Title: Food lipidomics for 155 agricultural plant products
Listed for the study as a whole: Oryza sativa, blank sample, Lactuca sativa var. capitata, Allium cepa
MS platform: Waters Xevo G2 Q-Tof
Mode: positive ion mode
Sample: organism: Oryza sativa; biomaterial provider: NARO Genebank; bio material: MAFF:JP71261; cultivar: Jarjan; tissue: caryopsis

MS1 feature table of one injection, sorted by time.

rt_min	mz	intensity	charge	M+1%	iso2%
13.72	304.1806	6.5e2	-	-	-
13.73	255.1623	1.1e3	-	-	-
13.73	225.1163	7.4e2	-	-	-
13.73	267.1164	9.0e2	-	-	-
13.73	153.0982	6.1e2	-	-	-
13.73	228.1988	1.4e3	-	-	-
13.73	111.0829	7.7e2	-	-	-
13.73	245.1435	7.3e2	-	-	-
13.73	243.1234	7.0e2	-	-	-
13.74	255.1587	1.1e3	-	-	-
13.74	213.1116	1.0e3	-	-	-
13.74	255.1262	7.3e2	-	-	-
13.74	269.1394	8.3e2	-	-	-
13.74	155.0766	6.6e2	-	-	-
13.74	137.0965	6.3e2	-	-	-
13.75	253.1704	1.2e3	-	-	-
13.75	183.1409	7.3e2	-	-	-
13.75	187.0989	7.2e2	-	-	-
13.75	181.0933	6.9e2	-	-	-
13.76	201.1142	1.1e3	-	-	-
13.76	251.1843	1.0e3	-	-	-
13.77	165.0947	1.3e3	-	-	-
13.77	185.1193	1.0e3	-	-	-
13.77	151.1014	6.0e2	-	-	-
13.78	163.1368	6.4e2	-	-	-
13.78	127.0760	6.1e2	-	-	-
13.78	179.1100	7.5e2	-	-	-
13.79	229.1461	1.2e3	-	-	-
13.79	187.0924	6.5e2	-	-	-
13.79	251.1285	6.2e2	-	-	-
13.79	230.1440	6.2e2	-	-	-
13.80	190.9584	1.2e3	-	-	-
13.80	187.1007	9.2e2	-	-	-
13.80	134.1197	8.2e2	-	-	-
13.80	195.1255	7.1e2	-	-	-
13.80	246.1362	6.6e2	-	-	-
13.80	225.1454	6.4e2	-	-	-
13.80	318.1902	7.3e2	-	-	-
13.81	279.1628	6.6e2	-	-	-
13.81	257.1368	6.2e2	-	-	-
13.81	225.1162	9.6e2	-	-	-
13.81	129.1000	8.3e2	-	-	-
13.81	253.1455	7.1e2	-	-	-
13.81	197.1538	6.9e2	-	-	-
13.81	288.1817	1.0e3	-	-	-
13.81	195.1396	6.6e2	-	-	-
13.81	290.1614	6.3e2	-	-	-
13.81	199.0953	6.1e2	-	-	-
13.82	260.1505	1.3e3	-	-	-
13.82	255.1955	8.7e2	-	-	-
13.82	181.0850	7.1e2	-	-	-
13.82	101.0607	6.8e2	-	-	-
13.82	155.0725	5.9e2	-	-	-
13.82	139.0541	5.9e2	-	-	-
13.83	209.1189	1.4e3	-	-	-
13.83	251.1837	6.8e2	-	-	-
13.83	115.0753	8.9e2	-	-	-
13.83	237.1499	7.1e2	-	-	-
13.83	221.1199	7.0e2	-	-	-
13.83	283.1563	6.1e2	-	-	-
13.84	229.1099	8.4e2	-	-	-
13.84	211.0964	8.1e2	-	-	-
13.84	241.1461	9.8e2	-	-	-
13.85	302.1931	7.2e2	-	-	-
13.85	239.1278	7.1e2	-	-	-
13.85	187.0974	1.2e3	-	-	-
13.85	311.1407	9.8e2	-	-	-
13.85	225.1909	5.9e2	-	-	-
13.86	139.0502	1.2e3	-	-	-
13.86	169.1251	8.9e2	-	-	-
13.86	223.1349	7.8e2	-	-	-
13.86	243.1240	6.6e2	-	-	-
13.86	123.0826	1.3e3	-	-	-
13.86	213.1147	1.2e3	-	-	-
13.87	269.1401	8.5e2	-	-	-
13.87	228.1962	1.1e3	-	-	-
13.87	153.0912	9.3e2	-	-	-
13.87	137.0975	8.2e2	-	-	-
13.87	199.1377	8.0e2	-	-	-
13.87	130.1617	6.3e2	-	-	-
13.87	255.2010	6.2e2	-	-	-
13.87	255.1181	6.1e2	-	-	-
13.87	197.1576	5.9e2	-	-	-
13.87	274.1644	8.1e2	-	-	-
13.87	251.1267	6.5e2	-	-	-
13.88	271.1533	8.3e2	-	-	-
13.88	187.1311	7.0e2	-	-	-
13.88	279.1642	6.9e2	-	-	-
13.88	255.1607	1.4e3	-	-	-
13.88	251.1881	1.2e3	-	-	-
13.88	171.1511	1.0e3	-	-	-
13.88	225.1493	6.6e2	-	-	-
13.88	139.1127	6.5e2	-	-	-
13.89	246.1715	1.0e3	-	-	-
13.89	225.1167	8.7e2	-	-	-
13.90	225.1123	1.1e3	-	-	-
13.90	139.0760	1.0e3	-	-	-
13.90	141.0910	7.0e2	-	-	-
13.90	215.1650	6.2e2	-	-	-
13.90	195.1220	1.2e3	-	-	-
13.90	244.1548	1.0e3	-	-	-
13.90	195.0974	7.9e2	-	-	-
13.90	111.0815	7.2e2	-	-	-
13.90	229.1085	6.6e2	-	-	-
13.90	201.1102	8.7e2	-	-	-
13.90	227.2017	7.3e2	-	-	-
13.90	262.1696	7.2e2	-	-	-
13.90	215.1292	6.6e2	-	-	-
13.90	346.2178	5.9e2	-	-	-
13.91	157.0893	1.0e3	-	-	-
13.91	288.1834	8.4e2	-	-	-
13.91	197.1527	7.2e2	-	-	-
13.91	171.1036	1.4e3	-	-	-
13.91	245.1395	8.5e2	-	-	-
13.92	251.1843	6.3e2	-	-	-
13.92	119.0902	1.4e3	-	-	-
13.92	267.1190	6.2e2	-	-	-
13.93	213.1446	6.3e2	-	-	-
13.93	274.1694	6.1e2	-	-	-
13.93	190.9602	1.4e3	-	-	-
13.93	253.1418	8.4e2	-	-	-
13.93	115.0773	8.2e2	-	-	-
13.93	290.1656	6.0e2	-	-	-
13.93	257.1408	8.3e2	-	-	-
13.93	251.1636	7.7e2	-	-	-
13.94	271.1568	7.3e2	-	-	-
13.94	201.1225	7.3e2	-	-	-
13.94	288.2110	9.4e2	-	-	-
13.94	213.1482	7.9e2	-	-	-
13.94	195.1254	7.1e2	-	-	-
13.95	171.1494	1.1e3	-	-	-
13.96	260.1521	1.1e3	-	-	-
13.96	151.0954	9.2e2	-	-	-
13.96	130.1583	8.1e2	-	-	-
13.96	274.1652	7.6e2	-	-	-
13.96	267.1640	6.5e2	-	-	-
13.96	169.1227	6.1e2	-	-	-
13.96	229.1464	1.4e3	-	-	-
13.96	149.9313	1.4e3	-	-	-
13.96	197.1184	1.1e3	-	-	-
13.96	274.1733	7.0e2	-	-	-
13.96	304.1814	6.4e2	-	-	-
13.96	167.0691	6.1e2	-	-	-
13.97	157.0871	1.4e3	-	-	-
13.97	255.1630	1.2e3	-	-	-
13.97	262.1652	7.8e2	-	-	-
13.97	213.1452	7.7e2	-	-	-
13.97	195.1028	6.5e2	-	-	-
13.97	244.1542	1.4e3	-	-	-
13.97	129.1036	1.1e3	-	-	-
13.97	211.0939	9.8e2	-	-	-
13.97	195.1393	8.0e2	-	-	-
13.98	269.1749	8.6e2	-	-	-
13.98	223.1326	6.2e2	-	-	-
13.99	127.0790	7.9e2	-	-	-
13.99	299.1851	7.8e2	-	-	-
13.99	392.2825	7.1e2	-	-	-
13.99	221.1608	6.7e2	-	-	-
13.99	243.1269	6.2e2	-	-	-
13.99	167.1067	1.6e3	-	-	-
13.99	213.1097	9.3e2	-	-	-
13.99	251.1871	8.4e2	-	-	-
13.99	253.1756	7.8e2	-	-	-
14.00	239.1298	1.0e3	-	-	-
14.00	171.1536	6.9e2	-	-	-
14.00	255.1226	6.1e2	-	-	-
14.00	260.1484	1.3e3	-	-	-
14.00	274.1568	1.1e3	-	-	-
14.00	153.0915	8.4e2	-	-	-
14.00	241.1465	8.1e2	-	-	-
14.01	229.1449	1.2e3	-	-	-
14.01	244.1573	9.3e2	-	-	-
14.01	243.1192	7.0e2	-	-	-
14.01	241.1034	6.8e2	-	-	-
14.01	246.1655	9.5e2	-	-	-
14.01	228.1336	6.2e2	-	-	-
14.01	279.1931	5.9e2	-	-	-
14.02	169.1208	8.8e2	-	-	-
14.02	209.1227	8.2e2	-	-	-
14.02	225.1148	7.8e2	-	-	-
14.02	267.1234	6.6e2	-	-	-
14.02	262.1697	7.3e2	-	-	-
14.02	269.1385	1.3e3	-	-	-
14.02	137.0999	8.2e2	-	-	-
14.02	271.1877	7.3e2	-	-	-
14.02	271.1536	6.1e2	-	-	-
14.03	188.9594	1.6e3	-	-	-
14.03	228.1981	1.3e3	-	-	-
14.03	255.1667	9.5e2	-	-	-
14.03	246.1732	8.9e2	-	-	-
14.03	181.0881	8.1e2	-	-	-
14.03	239.1657	6.0e2	-	-	-
14.04	209.1184	1.4e3	-	-	-
14.04	253.1853	7.3e2	-	-	-
14.05	193.1259	6.6e2	-	-	-
14.05	193.1410	6.2e2	-	-	-
14.05	283.1555	7.8e2	-	-	-
14.05	227.2035	6.6e2	-	-	-
14.05	243.1231	6.2e2	-	-	-
14.06	245.1439	8.5e2	-	-	-
